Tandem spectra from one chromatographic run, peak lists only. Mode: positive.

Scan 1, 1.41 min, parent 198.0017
78.997,2.4
81.070,2.3
97.008,9.0
100.076,5.6
106.992,25.0
109.065,2.1
110.060,3.2
125.003,57.6
126.955,2.6
135.080,2.2
139.040,2.9
139.075,2.4
139.086,2.7
140.071,2.9
153.055,3.9
154.086,3.4
156.975,6.6
158.003,30.8
163.075,2.6
166.086,2.6
174.985,100.0
175.985,6.1
176.013,17.3
179.990,3.7
180.102,2.5
181.049,2.2
181.098,3.3
198.001,31.4

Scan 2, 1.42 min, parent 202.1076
75.044,56.1
82.065,12.4
83.049,41.4
84.045,100.0
85.029,20.1
86.060,13.3
87.044,11.3
97.065,16.7
98.060,25.2
99.044,61.8
100.076,20.5
101.060,9.9
110.060,22.3
111.044,41.9
124.076,21.2
125.060,32.4
126.055,59.3
128.071,41.0
140.071,13.5
142.086,35.5
143.034,9.5
143.071,16.5
152.071,18.3
170.081,20.6
184.097,16.7
184.969,21.4
185.080,9.9
202.107,59.8

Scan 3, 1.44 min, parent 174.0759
82.029,2.9
83.050,2.7
85.029,3.4
86.060,7.1
88.076,6.9
96.044,14.9
97.028,4.7
98.060,3.5
99.044,2.7
100.039,33.1
114.055,16.9
115.039,4.1
126.956,6.4
127.039,3.1
128.071,52.4
129.074,3.7
132.066,100.0
133.069,6.3
133.950,3.8
142.050,29.4
142.087,2.7
143.053,2.7
144.966,3.8
148.977,2.1
151.017,2.2
156.066,14.7
156.102,3.2
174.077,9.9

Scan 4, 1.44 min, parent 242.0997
81.070,8.0
93.070,4.4
95.049,9.0
98.060,4.7
109.065,10.4
110.060,8.5
111.044,7.9
112.076,8.6
135.080,4.9
137.060,10.0
138.092,4.5
151.075,10.5
154.086,8.4
161.096,4.5
164.070,4.7
165.054,8.6
179.069,14.5
183.113,8.3
196.097,9.2
197.096,4.8
201.074,5.1
201.123,8.9
207.065,4.3
210.074,4.5
224.092,11.4
225.074,8.6
225.125,5.0
242.100,100.0

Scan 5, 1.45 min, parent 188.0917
79.055,3.4
82.029,3.1
82.065,4.8
83.049,9.6
84.045,17.2
85.029,4.8
86.060,13.7
96.044,13.3
97.028,8.0
98.060,4.0
99.044,2.9
100.076,3.2
110.060,9.6
111.044,27.5
114.055,31.1
125.060,3.6
126.055,12.7
128.071,100.0
129.055,11.4
129.074,9.5
142.086,3.3
146.081,54.6
147.085,4.8
152.071,4.3
156.066,33.1
165.982,2.8
170.081,17.7
188.092,17.6

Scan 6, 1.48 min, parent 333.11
86.097,1.8
99.044,1.7
109.065,1.9
110.060,2.7
111.044,2.1
125.071,1.8
135.044,1.7
149.060,1.7
153.054,2.1
165.055,2.2
165.091,1.8
179.069,1.8
187.059,1.9
189.090,1.8
201.074,1.7
213.092,1.7
217.086,2.1
225.074,2.1
235.095,2.0
253.071,4.4
271.080,4.0
281.064,1.7
299.077,2.0
301.089,2.1
315.096,1.8
316.125,2.2
317.084,2.3
333.114,100.0

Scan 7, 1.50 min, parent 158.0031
78.997,9.8
88.969,3.7
89.940,1.1
90.948,4.9
97.008,40.9
106.992,44.2
107.950,3.6
108.958,1.1
114.971,1.9
125.003,100.0
125.961,5.1
126.006,1.6
128.951,21.3
130.008,1.4
135.945,10.6
146.961,14.2
148.019,2.0
153.956,7.6
158.003,1.8

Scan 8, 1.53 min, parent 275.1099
83.049,7.9
95.049,7.6
109.065,7.7
110.060,4.3
111.044,8.9
112.076,4.2
113.060,4.0
125.060,7.5
126.055,9.3
127.039,4.4
138.055,37.2
139.086,52.9
140.070,8.6
144.065,9.0
154.086,15.5
161.097,8.1
163.087,18.6
165.090,5.6
168.066,11.1
169.050,4.0
181.098,20.1
186.076,4.5
213.076,6.7
215.140,5.8
233.149,9.1
234.952,26.3
241.070,7.6
275.109,100.0

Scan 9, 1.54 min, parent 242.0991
79.055,7.1
83.049,7.2
93.070,7.3
95.049,14.7
98.060,14.1
107.086,13.1
109.065,12.1
110.060,16.8
125.060,7.4
127.087,6.7
128.071,13.9
137.060,12.4
140.070,6.7
151.076,6.7
153.054,7.4
179.070,19.7
182.081,12.2
183.021,13.7
184.097,17.9
196.096,7.5
197.128,14.8
201.124,19.7
207.102,6.9
210.077,13.4
224.091,7.4
225.076,16.9
225.123,18.0
242.099,100.0

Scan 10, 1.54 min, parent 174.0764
82.029,3.2
83.013,2.7
83.049,2.5
85.029,2.0
85.065,2.4
86.060,8.3
87.044,3.2
88.076,5.9
96.044,14.4
97.028,3.5
98.060,2.4
100.039,40.0
101.043,2.6
114.055,13.1
115.039,3.2
118.050,1.7
126.955,4.4
127.040,1.7
128.071,44.0
129.074,2.6
132.066,100.0
133.069,7.9
142.050,34.0
143.053,3.2
144.966,2.9
156.065,14.1
156.102,3.2
174.076,12.1

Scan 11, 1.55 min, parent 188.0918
82.029,4.0
83.049,6.0
84.045,13.1
85.029,3.7
86.060,17.7
87.044,3.4
96.044,15.5
97.028,5.6
97.065,2.9
98.060,4.4
99.044,2.9
110.060,5.7
111.044,14.5
114.055,41.5
115.058,2.6
125.060,3.1
126.055,10.7
128.071,100.0
129.055,9.6
129.074,8.7
142.050,3.0
142.087,4.0
146.081,81.1
147.084,4.7
156.065,37.5
157.069,3.3
170.081,8.6
188.093,14.0

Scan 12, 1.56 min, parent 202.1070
75.044,46.9
82.065,15.6
83.049,41.0
84.045,100.0
86.060,16.1
86.097,11.8
87.044,17.2
97.065,19.6
98.060,27.4
99.044,49.5
100.076,14.7
110.060,35.9
111.044,38.0
112.076,14.2
124.076,14.4
125.060,42.7
126.055,55.8
128.071,45.7
140.071,21.4
142.086,40.0
143.070,15.6
152.070,22.9
154.087,17.4
170.081,29.2
184.097,19.8
184.969,18.9
186.113,29.9
202.108,71.0

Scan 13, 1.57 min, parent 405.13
85.028,5.3
88.034,5.2
110.061,5.5
111.044,5.9
140.069,6.5
153.054,5.2
155.070,5.2
161.060,5.2
161.097,5.8
167.070,4.9
186.796,5.7
187.111,5.5
243.069,5.3
260.217,5.3
307.081,7.3
325.092,9.5
327.134,5.0
335.076,6.3
353.086,9.0
353.125,9.5
360.119,6.1
371.096,19.1
373.108,5.3
382.239,5.0
387.118,7.3
388.106,7.3
388.148,7.9
405.127,100.0

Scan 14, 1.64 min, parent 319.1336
82.065,2.8
84.044,2.7
93.070,3.2
97.028,2.7
111.044,3.4
121.065,2.8
126.055,2.6
128.071,3.1
138.055,2.6
139.075,2.5
151.039,2.5
152.071,2.7
153.055,4.0
157.083,3.7
165.055,2.9
177.090,2.9
207.064,2.7
221.081,2.5
239.091,3.5
257.103,3.2
267.084,3.6
267.881,4.3
273.119,2.6
276.135,3.1
285.096,7.1
302.110,3.8
303.102,4.1
319.134,100.0

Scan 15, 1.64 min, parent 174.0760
82.029,3.5
83.050,3.4
85.029,4.4
85.065,3.3
86.060,17.8
87.044,4.7
88.076,8.6
96.044,21.6
97.029,5.8
97.065,3.8
98.060,4.7
100.039,16.6
111.044,3.6
114.055,19.5
115.039,3.1
126.955,7.9
127.039,4.7
128.071,100.0
129.074,8.2
132.066,72.0
133.069,5.1
133.950,2.9
142.050,20.3
144.966,4.6
148.977,3.5
156.065,24.6
156.102,5.6
174.076,17.2

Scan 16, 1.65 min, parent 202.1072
75.044,58.5
82.065,11.6
83.049,27.8
84.045,100.0
85.029,19.9
87.044,15.1
95.049,11.8
97.065,26.0
98.060,21.8
99.044,50.5
100.076,13.2
110.060,28.4
111.044,38.4
124.075,16.7
125.060,35.6
126.055,39.4
128.071,34.6
139.076,12.6
140.071,26.7
142.086,47.0
143.070,12.0
152.071,17.1
154.086,34.8
170.081,25.5
184.097,15.9
184.969,17.7
186.112,59.0
202.107,62.1

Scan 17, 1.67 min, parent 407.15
77.095,2.3
83.049,3.7
89.952,2.5
95.050,3.1
105.859,2.7
111.044,5.4
124.076,3.0
126.055,5.1
127.039,3.2
134.060,2.8
137.060,3.3
138.055,4.9
152.071,3.0
155.930,3.2
173.061,2.7
217.087,3.2
221.043,3.1
231.084,3.8
247.075,2.8
263.147,10.9
318.139,3.5
344.120,3.6
372.113,11.9
389.134,12.8
390.126,19.3
390.171,4.3
391.115,6.8
407.149,100.0

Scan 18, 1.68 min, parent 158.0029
78.997,10.2
88.969,4.3
89.940,1.3
90.948,5.0
97.008,41.7
98.060,1.0
106.992,46.7
107.950,4.2
108.958,1.2
113.964,1.0
114.972,2.3
125.003,100.0
125.961,5.3
126.006,1.9
128.951,23.6
130.008,1.2
135.945,11.9
146.961,15.9
148.018,2.0
153.956,9.2
158.003,1.8

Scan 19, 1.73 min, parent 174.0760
82.029,1.7
83.049,1.7
85.028,4.0
85.065,4.3
86.060,18.2
88.076,7.5
96.044,21.9
97.028,4.4
98.060,4.7
100.039,14.1
101.060,1.7
111.080,1.9
114.055,21.8
115.039,2.7
122.019,1.6
126.955,6.7
127.039,4.4
128.071,100.0
129.074,8.3
132.066,63.6
133.069,5.6
133.950,1.9
142.050,16.8
142.086,3.7
144.965,5.5
156.066,26.6
156.102,4.7
174.076,10.4

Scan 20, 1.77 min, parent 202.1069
75.044,52.4
82.065,7.5
83.049,24.3
84.045,100.0
85.029,16.9
87.044,14.0
95.049,7.4
97.065,16.2
98.060,29.0
99.044,33.2
100.076,11.3
110.060,19.4
111.044,29.0
124.076,8.5
125.060,28.4
126.055,58.6
128.071,35.1
139.075,11.0
140.071,21.7
142.086,33.4
143.070,9.0
152.071,15.1
153.054,7.5
170.081,24.1
184.097,16.0
184.969,9.7
185.083,5.6
202.107,55.9

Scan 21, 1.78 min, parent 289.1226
83.050,4.9
86.097,2.3
90.977,2.7
98.060,2.7
111.044,3.1
126.055,3.0
127.039,2.4
128.071,2.4
137.060,2.3
138.055,12.4
153.054,2.2
157.084,2.7
163.075,2.7
165.055,2.6
170.081,2.7
173.129,2.3
181.086,6.8
191.069,2.3
207.067,2.3
209.081,5.3
225.075,2.2
237.076,3.1
237.908,2.9
255.086,6.0
256.940,6.2
271.107,2.8
273.095,2.6
289.123,100.0

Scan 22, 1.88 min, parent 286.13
83.049,16.5
95.049,8.3
111.044,19.3
121.065,9.0
123.080,7.4
133.065,7.3
135.080,16.6
137.059,18.5
140.070,8.7
154.087,8.6
163.076,8.5
167.070,8.3
177.055,8.9
177.091,14.0
205.049,7.1
205.086,19.7
223.060,20.6
223.096,8.5
224.092,7.8
240.088,8.5
241.120,7.3
251.091,21.3
255.133,7.1
268.082,20.7
268.117,8.2
269.062,14.1
269.109,16.2
286.127,100.0

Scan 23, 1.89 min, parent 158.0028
78.997,10.0
88.969,4.6
89.940,1.0
90.948,5.6
97.008,40.6
99.044,1.3
105.935,1.1
106.992,44.8
107.950,3.9
108.958,1.4
113.060,1.2
113.964,1.1
114.971,2.2
125.003,100.0
125.961,5.6
126.006,1.7
128.951,24.9
130.008,1.1
135.945,12.0
146.961,17.8
148.019,2.0
153.956,9.3
158.003,1.6

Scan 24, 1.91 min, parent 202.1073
75.044,16.2
82.065,14.8
83.049,51.6
84.044,89.8
86.060,21.9
86.097,75.5
87.044,19.2
97.065,17.6
98.060,40.0
99.044,36.5
100.076,20.5
110.060,44.9
111.044,56.7
124.076,24.4
125.060,32.1
126.055,78.2
128.071,62.5
132.102,100.0
140.070,29.5
142.086,53.3
143.070,16.4
152.071,23.5
157.134,19.5
160.097,13.8
170.081,36.1
184.097,27.4
185.081,17.7
202.108,74.3

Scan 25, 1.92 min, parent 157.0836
78.997,9.1
97.008,40.2
106.992,45.8
125.003,100.0
130.008,1.2
148.018,2.2
157.084,17.5

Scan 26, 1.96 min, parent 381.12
83.049,11.2
98.060,23.7
109.065,11.5
110.060,13.1
111.044,23.3
185.096,10.7
243.102,11.2
246.113,11.2
248.091,10.7
274.108,11.2
290.103,21.6
299.092,11.1
317.109,24.8
318.097,43.1
319.127,29.6
335.118,29.8
336.110,34.7
337.139,12.1
345.103,23.8
346.096,27.7
346.133,12.0
347.078,12.3
363.117,81.2
364.100,62.2
364.151,38.7
365.089,12.7
365.132,33.9
381.122,100.0

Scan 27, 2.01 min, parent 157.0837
78.997,9.2
97.008,38.1
106.992,44.1
125.003,100.0
130.008,1.1
148.018,2.2
157.084,13.4

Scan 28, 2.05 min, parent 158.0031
78.997,9.7
88.969,4.3
89.940,1.1
90.948,5.1
97.008,42.0
99.044,1.4
105.935,1.1
106.992,44.8
107.950,4.4
108.958,1.2
113.060,1.6
114.971,2.0
125.003,100.0
125.961,5.7
126.006,1.5
128.951,24.1
130.008,1.3
135.945,12.3
146.961,16.8
148.019,1.9
153.956,8.4
158.003,2.0

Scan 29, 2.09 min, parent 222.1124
87.044,7.1
91.054,9.6
93.070,2.5
95.049,2.3
107.085,4.0
113.060,4.1
117.054,7.2
119.049,16.7
120.081,4.6
135.045,7.9
149.024,16.5
149.060,4.8
150.091,2.4
163.039,23.1
163.075,6.5
176.106,8.4
176.981,12.7
177.055,6.7
177.091,5.8
178.086,4.3
178.122,18.4
191.082,3.7
199.997,14.9
204.066,4.1
204.102,19.0
205.100,7.6
205.133,6.3
222.113,100.0

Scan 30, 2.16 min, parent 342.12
83.049,38.0
87.044,41.3
97.029,29.4
111.044,38.6
140.070,32.2
147.080,30.1
163.075,36.3
175.075,43.7
189.091,31.2
191.070,30.3
217.086,35.1
219.066,34.3
233.081,42.8
261.075,45.7
261.111,47.1
278.103,44.7
279.084,53.6
279.125,29.8
289.107,30.3
306.098,31.0
307.084,61.5
307.115,56.3
308.113,29.6
324.109,78.1
325.095,67.0
325.140,53.1
326.124,29.8
342.120,100.0

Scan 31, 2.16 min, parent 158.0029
78.997,9.6
88.969,4.5
89.940,1.2
90.948,5.5
97.008,40.9
99.044,1.5
105.935,1.1
106.992,45.2
107.950,4.3
108.958,1.4
113.060,2.0
113.964,1.0
114.972,2.1
125.003,100.0
125.961,5.4
126.006,1.5
128.951,25.1
130.008,1.3
135.945,11.7
140.107,1.8
141.055,1.1
146.961,17.2
148.019,2.0
153.956,8.4
158.003,2.0

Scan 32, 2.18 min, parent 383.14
95.049,22.9
99.044,20.8
159.080,21.5
175.075,23.5
185.096,24.5
187.076,21.8
201.090,23.2
213.091,29.7
232.097,20.2
260.094,23.7
301.108,23.7
302.105,32.8
303.088,25.7
303.123,23.4
305.105,22.7
320.079,19.1
320.114,52.2
321.102,32.4
338.125,34.3
347.117,34.6
348.108,44.8
349.089,44.3
365.094,27.0
365.137,67.0
366.081,24.0
366.121,85.9
367.102,40.8
383.139,100.0

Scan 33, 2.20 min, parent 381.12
95.049,9.5
101.060,9.4
111.044,20.1
124.076,9.3
138.055,15.5
176.092,60.1
229.086,15.5
243.101,14.7
271.098,17.0
272.094,9.3
290.103,9.4
300.087,17.6
317.103,32.0
318.099,36.0
319.125,24.8
335.119,22.3
336.111,33.1
337.136,18.2
345.102,25.7
346.095,22.0
346.136,13.0
347.118,15.5
363.116,59.6
363.158,16.2
364.102,73.9
364.146,29.5
365.132,20.9
381.120,100.0

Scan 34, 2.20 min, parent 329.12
83.050,21.8
98.060,17.2
152.071,18.9
161.061,17.2
163.076,21.4
175.076,19.9
177.055,17.7
177.092,25.7
179.071,23.4
191.071,20.6
203.071,18.2
203.107,18.4
205.087,18.6
219.065,18.8
221.082,21.8
231.103,21.8
249.076,33.6
266.104,31.7
267.088,24.7
277.107,22.7
284.113,33.3
294.099,35.5
295.082,41.6
295.119,21.4
311.123,25.9
312.109,49.5
313.128,22.3
329.121,100.0

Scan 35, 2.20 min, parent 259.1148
95.049,4.9
97.065,4.9
100.112,6.2
110.060,6.1
111.044,6.0
114.092,5.4
122.060,6.1
124.076,5.7
125.060,5.4
126.055,22.9
138.055,10.5
140.071,9.3
142.086,5.9
153.054,5.8
168.066,41.0
172.097,5.5
182.081,5.6
186.076,6.5
192.066,4.9
195.065,7.2
200.092,7.5
214.142,7.8
217.119,6.4
218.103,17.4
225.075,5.6
242.102,6.2
243.086,5.4
259.115,100.0

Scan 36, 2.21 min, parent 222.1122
87.044,5.8
91.054,7.0
95.049,2.6
105.070,3.4
111.044,1.8
117.055,10.3
119.049,14.2
121.065,1.9
131.085,3.7
135.044,6.1
135.080,3.1
136.076,3.1
149.024,12.9
163.039,16.7
163.075,4.2
176.107,8.4
176.981,9.9
177.054,5.2
177.091,3.6
178.086,5.0
178.122,11.8
199.996,8.7
204.102,17.6
204.137,1.9
205.099,5.5
205.134,5.7
206.081,1.8
222.112,100.0

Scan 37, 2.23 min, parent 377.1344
83.049,3.1
99.044,2.7
111.044,6.0
121.065,3.0
126.054,2.7
128.071,2.6
140.070,2.5
141.055,2.8
152.071,2.4
175.076,2.5
177.091,2.4
189.091,2.8
229.086,5.4
231.083,3.2
251.090,3.2
279.086,3.2
297.094,2.7
307.079,2.5
315.102,5.5
325.091,6.1
331.123,4.8
332.117,3.3
343.101,7.6
345.111,2.5
359.121,6.2
360.111,9.2
360.148,3.3
377.138,100.0

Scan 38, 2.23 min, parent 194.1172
79.055,1.5
89.060,1.8
93.070,1.2
107.049,4.2
107.086,1.3
109.064,1.0
121.065,1.5
124.076,1.2
135.044,51.0
135.080,1.3
136.048,5.6
136.075,1.9
138.091,0.9
148.075,1.3
148.112,1.6
149.060,2.4
149.071,1.0
149.096,1.3
150.092,1.8
153.055,1.0
163.087,1.1
166.086,1.7
167.070,1.1
176.071,1.6
176.107,9.4
177.103,1.8
178.086,1.5
194.118,100.0

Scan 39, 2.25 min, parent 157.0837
78.997,8.6
97.008,37.4
97.065,1.0
106.992,45.8
111.081,1.1
120.023,1.0
125.003,100.0
130.008,1.2
140.107,2.4
148.019,1.7
157.084,13.1

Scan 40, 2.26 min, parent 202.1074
83.049,53.5
84.045,60.1
85.065,18.4
86.060,31.8
87.044,32.7
95.049,18.8
97.065,32.3
98.060,17.6
99.044,42.3
100.076,16.8
101.060,18.2
110.060,67.6
111.044,85.2
111.055,18.5
115.076,16.4
124.075,24.0
125.060,62.7
126.055,27.8
128.071,100.0
139.075,36.7
142.086,62.4
143.071,32.5
152.071,40.5
167.070,18.2
170.081,56.5
184.097,36.9
185.081,24.7
202.108,63.3

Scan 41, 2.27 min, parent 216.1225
95.049,11.1
97.065,15.0
98.060,44.0
99.044,14.8
109.065,13.0
111.044,17.0
112.076,16.7
113.060,24.3
124.075,19.7
125.060,35.7
138.091,11.6
139.075,16.1
140.070,34.7
142.086,21.7
153.055,20.2
155.070,10.9
156.102,31.3
157.086,13.3
166.086,13.2
170.081,14.1
171.114,12.5
182.118,11.4
184.097,14.2
189.066,15.4
198.113,17.8
199.060,11.7
200.128,17.8
216.123,100.0

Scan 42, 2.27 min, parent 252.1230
93.070,3.5
99.044,3.5
104.107,7.3
105.070,4.3
107.085,4.1
111.044,4.7
119.086,3.7
124.076,5.0
136.076,3.6
147.081,4.1
162.091,3.4
175.075,3.8
178.086,3.6
179.070,4.0
189.091,4.3
190.086,5.2
192.102,3.6
193.085,3.5
206.081,4.2
206.118,5.1
207.116,5.6
208.096,5.6
234.075,4.7
234.112,100.0
235.113,18.7
235.144,4.7
236.091,5.3
252.121,28.2

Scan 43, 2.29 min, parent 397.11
199.112,24.7
201.091,27.7
217.087,27.7
227.108,29.2
255.102,26.9
273.076,32.8
289.109,28.0
290.105,27.2
299.091,32.3
305.105,25.4
316.083,30.8
316.121,26.0
317.104,36.4
333.100,32.7
334.094,41.0
335.120,36.2
351.114,34.8
352.145,32.3
361.096,30.2
361.138,28.5
362.088,38.3
362.127,44.3
363.109,68.8
379.104,60.2
380.100,66.1
380.141,66.9
381.121,58.6
397.106,100.0

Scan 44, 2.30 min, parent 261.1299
83.049,1.5
84.044,0.9
86.097,1.9
95.049,2.1
95.086,2.6
97.065,1.9
99.044,1.5
109.065,1.5
125.060,1.7
126.055,2.5
137.060,1.7
139.039,0.8
141.055,0.9
153.055,1.6
163.076,0.9
165.091,0.8
167.071,0.8
168.066,1.0
181.086,1.7
184.098,1.3
199.096,0.8
220.118,2.3
227.091,2.1
230.102,0.8
237.909,0.9
243.115,1.1
244.134,0.9
261.131,100.0

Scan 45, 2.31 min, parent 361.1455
99.044,8.7
109.065,7.3
111.044,7.6
149.060,7.6
151.075,4.7
154.087,10.7
155.089,8.3
163.075,4.6
172.097,19.2
173.099,13.8
175.076,7.2
193.086,7.3
207.066,8.7
217.086,8.4
249.076,8.0
263.091,14.0
264.159,7.8
281.066,9.6
281.102,16.6
291.086,11.5
299.076,7.0
299.112,9.1
309.096,11.7
327.070,10.0
327.107,19.5
344.123,10.3
345.111,7.8
361.146,100.0

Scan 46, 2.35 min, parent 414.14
83.049,25.2
111.044,34.5
173.096,23.0
215.107,26.0
217.087,15.5
231.101,22.0
245.081,32.8
271.096,25.9
273.075,28.0
287.091,38.5
287.126,23.0
305.101,35.6
315.085,41.3
315.119,16.6
333.060,15.7
333.098,67.8
333.133,26.9
337.094,24.4
351.109,49.2
352.107,28.3
361.090,51.7
361.130,36.3
379.101,91.6
380.103,36.9
396.132,30.9
397.111,45.4
398.107,22.9
414.141,100.0

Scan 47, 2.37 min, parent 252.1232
99.044,8.9
101.060,6.2
103.039,6.5
104.107,10.8
111.044,9.3
120.081,19.1
124.076,8.0
133.064,6.3
135.080,7.1
143.070,6.4
161.096,6.5
162.091,7.6
166.086,29.9
189.090,8.5
190.086,8.0
191.118,7.4
193.097,7.7
206.117,6.1
207.115,15.3
208.096,10.9
209.129,9.3
216.102,6.9
221.093,6.4
234.039,6.2
234.112,100.0
235.112,28.7
236.091,9.5
252.123,50.8

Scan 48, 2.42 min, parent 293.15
85.029,3.8
95.049,3.4
108.081,3.3
110.060,3.3
111.044,3.3
113.060,3.9
136.076,4.4
141.054,3.0
157.086,3.2
159.081,2.8
161.096,3.4
204.101,2.8
230.118,4.2
232.097,3.4
247.106,3.6
247.145,8.1
248.092,4.0
248.128,4.6
249.124,3.6
258.112,3.8
261.123,3.3
262.107,4.4
275.102,5.7
275.139,12.3
276.087,5.0
276.123,20.1
277.118,4.0
293.150,100.0

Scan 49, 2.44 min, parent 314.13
109.065,37.3
110.060,33.6
111.044,34.7
119.085,33.6
124.076,35.5
147.080,36.9
149.060,37.8
161.096,46.0
163.076,57.1
177.091,42.0
187.075,37.8
189.091,40.0
191.070,49.0
193.086,38.3
205.085,54.9
209.080,33.3
232.098,34.1
233.081,76.3
236.092,37.8
250.108,54.5
251.088,76.8
252.087,44.4
261.076,41.0
268.118,51.6
278.100,56.7
279.084,61.4
296.114,83.1
297.101,100.0

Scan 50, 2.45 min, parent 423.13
83.049,10.1
95.049,23.0
97.028,10.9
110.060,20.9
111.044,21.3
112.076,11.0
124.076,10.9
126.055,22.3
138.055,24.9
152.070,11.7
159.081,9.9
191.070,9.9
231.102,10.6
241.087,10.1
243.102,11.9
273.112,10.8
342.098,11.9
359.117,26.1
360.111,23.9
361.135,11.1
378.122,21.9
388.103,11.2
389.125,29.8
405.123,47.6
406.119,50.7
406.160,35.8
407.098,11.4
423.127,100.0

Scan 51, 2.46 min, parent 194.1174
89.060,2.8
93.070,1.5
95.049,1.1
107.049,4.7
107.085,2.1
121.065,2.2
124.076,1.5
131.085,1.1
135.044,44.8
135.081,2.5
136.047,5.0
136.076,2.3
148.076,1.5
148.112,1.4
149.060,3.4
149.096,2.6
150.091,2.9
162.091,3.8
163.087,1.5
166.086,1.2
167.070,1.5
170.973,1.2
176.070,2.2
176.107,11.0
177.102,1.5
178.086,1.9
179.094,1.6
194.118,100.0

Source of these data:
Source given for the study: environmental samples
MS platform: Q Exactive
Preparation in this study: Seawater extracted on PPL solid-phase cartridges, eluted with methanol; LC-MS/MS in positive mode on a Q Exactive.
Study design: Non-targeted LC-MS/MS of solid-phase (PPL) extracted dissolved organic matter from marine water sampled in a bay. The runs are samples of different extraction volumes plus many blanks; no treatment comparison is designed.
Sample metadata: extract: PPL solid-phase extraction; method: positive mode; material: seawater dissolved organic matter
Project: Marine DOM Hawaii K-Bay Survey
MassIVE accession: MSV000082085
